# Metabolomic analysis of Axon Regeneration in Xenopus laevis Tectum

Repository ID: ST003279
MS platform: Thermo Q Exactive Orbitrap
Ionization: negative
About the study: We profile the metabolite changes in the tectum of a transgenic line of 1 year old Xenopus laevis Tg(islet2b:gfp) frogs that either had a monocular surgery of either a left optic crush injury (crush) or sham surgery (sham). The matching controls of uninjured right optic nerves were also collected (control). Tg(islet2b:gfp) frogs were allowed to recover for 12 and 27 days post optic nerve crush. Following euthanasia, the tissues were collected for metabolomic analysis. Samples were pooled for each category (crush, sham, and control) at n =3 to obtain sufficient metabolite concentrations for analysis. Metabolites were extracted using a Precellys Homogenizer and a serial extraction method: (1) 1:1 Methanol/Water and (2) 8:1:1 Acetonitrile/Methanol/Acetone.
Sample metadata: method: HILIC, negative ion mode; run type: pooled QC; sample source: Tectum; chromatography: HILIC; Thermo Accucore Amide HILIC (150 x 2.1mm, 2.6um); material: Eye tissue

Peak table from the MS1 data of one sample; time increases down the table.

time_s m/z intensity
119 142.896 1.4e4
119 166.832 1.2e4
119 233.808 1.2e4
119 224.803 1.2e4
119 146.938 1.1e4
119 443.679 1.1e4
119 265.750 1.0e4
119 236.081 1.0e4
119 126.921 9.5e3
119 182.896 9.3e3
119 159.878 9.2e3
119 125.898 8.8e3
119 437.688 8.6e3
119 288.088 7.1e3
119 264.935 6.2e3
119 210.884 5.7e3
119 179.902 5.5e3
119 225.897 5.3e3
119 127.896 5.2e3
119 445.676 4.8e3
119 117.018 4.8e3
119 485.632 4.8e3
119 271.744 4.7e3
119 483.634 4.6e3
119 237.090 4.4e3
119 183.834 4.3e3
119 163.985 3.9e3
119 203.819 3.8e3
120 182.810 2.6e4
120 172.083 2.0e4
120 156.056 1.5e4
120 269.746 1.3e4
120 201.821 1.3e4
120 199.800 1.2e4
120 224.983 1.2e4
120 231.810 1.1e4
120 84.989 1.1e4
120 199.823 9.5e3
120 192.928 5.0e3
120 164.102 3.9e3
122 187.860 7.8e4
122 82.953 2.7e4
122 78.918 2.0e4
122 134.046 1.6e4
123 139.001 1.1e5
123 82.971 5.9e4
123 197.812 3.3e4
123 80.916 2.8e4
123 329.132 8.9e3
123 213.982 7.2e3
123 789.499 5.5e3
123 487.629 4.6e3
123 246.753 4.4e3
123 498.280 4.4e3
123 296.982 3.7e3
124 352.073 5.3e4
125 138.005 2.5e4
125 78.918 2.1e4
125 144.991 2.1e4
125 131.035 5.3e3
125 169.849 3.6e3
126 255.822 9.7e4
126 257.819 8.7e4
126 189.858 7.8e4
126 222.765 7.0e4
126 285.708 6.7e4
126 196.811 6.6e4
126 287.706 6.0e4
126 224.763 5.4e4
126 180.813 5.2e4
126 186.001 5.2e4
126 200.805 4.7e4
126 206.789 3.9e4
126 204.791 3.9e4
126 191.000 3.7e4
126 135.970 3.3e4
126 190.928 3.2e4
126 259.817 3.0e4
126 220.767 2.9e4
126 237.765 2.9e4
126 126.921 2.9e4
126 283.710 2.8e4
126 157.872 2.8e4
126 182.810 2.7e4
126 208.786 2.4e4
126 289.703 2.2e4
126 277.131 1.8e4
126 226.761 1.4e4
126 247.750 1.4e4
126 199.810 1.2e4
126 137.008 1.0e4
126 163.846 9.8e3
126 181.837 9.7e3
126 301.770 9.2e3
126 182.896 8.3e3
126 299.772 8.2e3
126 258.819 8.1e3
126 251.787 7.9e3
126 210.783 6.8e3
126 329.658 5.8e3
126 249.789 5.3e3
126 219.845 5.0e3
126 253.784 4.9e3
126 202.796 4.0e3
126 291.700 3.7e3
127 194.988 2.4e4
127 595.326 7.2e3
127 331.655 4.6e3
128 212.979 1.5e5
128 105.959 3.3e4
128 112.982 1.1e4
128 112.972 4.0e3
128 195.783 3.5e3
128 209.004 3.4e3
129 148.952 2.5e4
129 118.991 4.0e3
131 139.001 1.1e5
131 68.994 6.4e4
131 138.005 3.1e4
131 168.989 3.1e4
131 197.803 2.7e4
131 144.991 2.5e4
131 190.004 1.0e4
131 231.071 9.8e3
131 408.179 8.5e3
131 286.073 7.5e3
131 118.013 6.2e3
131 250.739 6.0e3
131 423.207 6.0e3
131 834.509 5.7e3
131 427.108 4.8e3
131 237.088 4.7e3
131 278.134 4.5e3
131 238.093 3.8e3
131 167.851 3.6e3
131 296.059 3.6e3
131 423.223 3.5e3
131 104.953 3.5e3
131 187.005 3.4e3
132 134.864 1.8e5
132 80.974 1.8e5
132 252.014 8.4e4
132 186.103 7.8e4
132 134.046 7.4e4
132 219.097 5.9e4
132 82.953 5.4e4
132 173.084 4.0e4
132 300.097 3.4e4
132 124.923 2.7e4
132 170.023 2.6e4
132 93.007 2.5e4
132 180.972 2.4e4
132 594.323 2.2e4
132 195.806 2.0e4
132 197.042 1.8e4
132 248.040 1.8e4
132 231.932 1.7e4
132 242.758 1.7e4
132 263.115 1.6e4
132 248.961 1.4e4
132 180.052 1.4e4
132 383.157 1.3e4
132 240.761 1.0e4
132 382.164 9.6e3
132 321.103 9.1e3
132 102.956 8.5e3
132 286.089 7.6e3
132 209.061 6.8e3
132 173.094 6.4e3
132 256.822 6.3e3
132 286.089 5.9e3
132 213.973 5.6e3
132 215.971 5.5e3
132 105.018 5.1e3
132 303.767 4.4e3
132 87.724 4.2e3
133 112.986 1.4e4
133 87.727 3.5e3
134 178.977 1.3e5
134 84.989 1.3e4
134 172.084 1.2e4
135 162.838 1.1e5
138 82.971 1.1e5
138 107.993 1.1e5
138 164.835 5.3e4
138 128.959 4.3e4
138 187.860 3.0e4
138 102.956 1.3e4
138 170.943 3.6e3
140 176.817 1.1e5
140 134.046 9.2e4
140 139.001 7.9e4
140 164.004 4.3e4
140 186.001 3.6e4
140 259.816 2.7e4
140 172.083 2.6e4
140 174.094 2.3e4
140 157.872 1.8e4
140 156.056 1.8e4
140 146.938 7.9e3
